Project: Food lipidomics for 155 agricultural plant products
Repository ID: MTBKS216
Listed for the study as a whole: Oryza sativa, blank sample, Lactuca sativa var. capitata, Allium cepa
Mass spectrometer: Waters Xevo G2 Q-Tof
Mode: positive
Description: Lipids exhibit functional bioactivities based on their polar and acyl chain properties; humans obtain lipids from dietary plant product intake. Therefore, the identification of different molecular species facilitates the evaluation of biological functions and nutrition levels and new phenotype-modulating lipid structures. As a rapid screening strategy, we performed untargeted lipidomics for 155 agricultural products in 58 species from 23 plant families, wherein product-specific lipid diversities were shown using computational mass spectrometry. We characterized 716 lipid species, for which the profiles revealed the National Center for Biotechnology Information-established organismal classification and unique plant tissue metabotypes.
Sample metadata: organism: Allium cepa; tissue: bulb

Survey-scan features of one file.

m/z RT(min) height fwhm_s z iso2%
710.478 5.58 3.0e2 4 1 -
693.447 5.59 4.7e2 4 - -
773.735 5.59 3.5e2 3 - -
594.605 5.60 9.1e2 4 1 -
665.588 5.60 5.5e2 4 - -
698.659 5.60 4.8e2 1 - -
842.684 5.60 4.6e2 2 - -
894.609 5.60 3.4e2 3 - -
1026.710 5.60 4.7e2 2 - -
241.203 5.60 4.4e2 2 - -
790.637 5.61 4.6e2 1 1 -
714.520 5.61 3.3e2 2 - -
759.577 5.61 7.3e2 4 - -
651.653 5.61 4.8e2 3 - -
199.172 5.61 3.4e2 4 - -
895.618 5.61 3.1e2 2 - -
573.485 5.61 2.4e2 2 - -
698.675 5.61 6.9e2 2 - -
830.677 5.61 5.4e2 2 - -
874.662 5.61 3.4e2 3 - -
856.687 5.62 7.6e2 3 1 -
787.603 5.62 6.6e2 4 - -
1025.697 5.62 5.6e2 2 - -
671.461 5.62 2.7e2 3 - -
845.604 5.62 8.7e2 2 - -
688.478 5.62 5.8e2 2 - -
833.617 5.62 5.5e2 4 - -
858.632 5.62 5.3e2 2 - -
147.938 5.62 3.1e2 2 - -
790.656 5.62 2.9e2 3 - -
170.131 5.63 8.9e2 6 - -
690.509 5.63 4.7e2 3 - -
878.649 5.63 3.7e2 1 - -
894.625 5.63 3.7e2 5 - -
207.165 5.63 2.7e2 2 - -
627.560 5.63 7.3e2 2 - -
847.636 5.63 4.7e2 3 - -
1026.731 5.63 2.9e2 2 - -
190.959 5.64 8.4e2 23 - -
188.955 5.64 6.5e2 3 - -
1022.788 5.64 5.6e2 2 1 -
712.501 5.64 3.2e2 3 - -
131.033 5.64 3.1e2 2 - -
816.669 5.64 2.9e2 3 - -
859.633 5.64 8.5e2 4 - -
790.667 5.64 3.3e2 1 - -
714.498 5.64 2.8e2 1 - -
762.599 5.64 2.8e2 2 - -
139.124 5.64 2.4e2 1 - -
846.606 5.65 8.1e2 3 - -
653.607 5.65 4.8e2 2 - -
915.569 5.65 3.1e2 4 - -
783.567 5.65 5.8e2 2 - -
167.034 5.65 4.4e2 3 - -
684.596 5.65 2.7e2 3 - -
688.508 5.65 3.6e2 2 - -
861.650 5.65 3.5e2 2 - -
279.157 5.65 3.3e2 3 - -
1036.816 5.65 2.8e2 2 - -
759.567 5.66 7.0e2 7 - -
762.585 5.66 5.5e2 2 - -
759.673 5.66 3.6e2 2 - -
207.159 5.66 3.2e2 5 - -
685.652 5.66 3.1e2 1 - -
840.704 5.66 2.5e2 2 - -
858.618 5.66 7.8e2 8 1 -
980.746 5.66 6.6e2 2 - -
338.344 5.66 6.3e2 2 - -
1009.796 5.66 3.9e2 3 - -
1000.720 5.66 3.7e2 3 - -
816.654 5.67 5.3e2 1 - -
1037.806 5.67 5.1e2 5 - -
170.125 5.67 5.0e2 5 - -
1002.736 5.67 4.4e2 2 - -
858.659 5.67 3.8e2 4 - -
688.456 5.67 2.5e2 2 - -
149.023 5.68 7.6e2 3 - -
1086.642 5.68 2.9e2 3 - -
834.640 5.68 2.5e2 2 - -
916.546 5.68 2.4e2 2 - -
171.147 5.68 2.7e2 2 - -
843.657 5.68 7.6e2 3 - -
874.665 5.68 5.1e2 2 - -
710.471 5.68 4.3e2 3 - -
876.619 5.68 3.4e2 2 - -
167.036 5.68 3.3e2 2 - -
392.285 5.69 4.8e2 3 - -
279.163 5.69 4.1e2 2 - -
688.489 5.69 8.6e2 2 1 -
149.028 5.69 7.4e2 3 - -
860.636 5.69 6.2e2 3 - -
684.642 5.69 5.5e2 2 - -
653.635 5.69 4.3e2 4 - -
1001.708 5.69 2.7e2 2 - -
844.673 5.69 2.7e2 2 - -
1000.736 5.70 8.9e2 4 1 -
118.086 5.70 5.2e2 8 - -
845.632 5.70 3.1e2 2 - -
671.449 5.70 3.0e2 2 - -
800.633 5.70 2.7e2 1 - -
